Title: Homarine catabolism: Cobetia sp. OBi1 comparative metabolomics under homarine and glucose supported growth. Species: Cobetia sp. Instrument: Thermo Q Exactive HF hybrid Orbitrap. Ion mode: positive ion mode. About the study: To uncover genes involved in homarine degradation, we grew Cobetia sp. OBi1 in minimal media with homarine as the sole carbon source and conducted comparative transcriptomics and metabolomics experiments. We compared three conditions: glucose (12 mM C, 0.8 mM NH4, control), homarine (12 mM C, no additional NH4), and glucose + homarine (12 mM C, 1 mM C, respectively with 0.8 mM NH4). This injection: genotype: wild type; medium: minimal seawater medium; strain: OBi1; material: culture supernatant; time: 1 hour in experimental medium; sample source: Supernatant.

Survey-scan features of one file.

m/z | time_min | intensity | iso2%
111.067 | 7.94 | 1.8e5 | -
94.066 | 7.96 | 1.0e6 | -
237.936 | 7.99 | 2.1e5 | -
190.108 | 8.02 | 6.5e5 | -
159.077 | 8.05 | 3.0e5 | -
118.087 | 8.08 | 3.0e5 | -
141.066 | 8.08 | 2.7e5 | -
111.067 | 8.10 | 1.8e5 | -
70.066 | 8.11 | 2.1e5 | -
100.076 | 8.16 | 2.6e5 | -
126.137 | 8.19 | 2.0e6 | -
80.132 | 8.19 | 7.3e5 | -
124.040 | 8.19 | 3.1e5 | -
86.061 | 8.19 | 2.8e5 | -
125.131 | 8.19 | 1.8e5 | -
171.113 | 8.21 | 1.0e6 | -
111.056 | 8.25 | 2.0e5 | -
86.061 | 8.28 | 2.9e5 | -
112.040 | 8.31 | 2.8e6 | -
155.054 | 8.36 | 7.4e6 | -
189.950 | 8.36 | 4.0e5 | -
61.040 | 8.39 | 3.9e5 | -
191.948 | 8.40 | 4.1e5 | -
156.058 | 8.40 | 3.5e5 | -
200.112 | 8.40 | 2.3e5 | -
177.036 | 8.42 | 5.2e5 | -
223.097 | 8.42 | 2.7e5 | -
111.067 | 8.42 | 1.7e5 | -
130.159 | 8.50 | 6.0e5 | -
111.067 | 8.51 | 1.7e5 | -
70.066 | 8.59 | 2.1e5 | -
72.082 | 8.64 | 3.2e5 | -
70.066 | 8.64 | 2.3e5 | -
122.082 | 8.67 | 3.1e6 | -
360.180 | 8.67 | 2.2e5 | -
141.001 | 8.68 | 1.8e5 | -
86.061 | 8.71 | 2.9e5 | -
114.092 | 8.71 | 2.2e5 | -
111.067 | 8.74 | 1.6e5 | -
169.072 | 8.76 | 3.6e6 | -
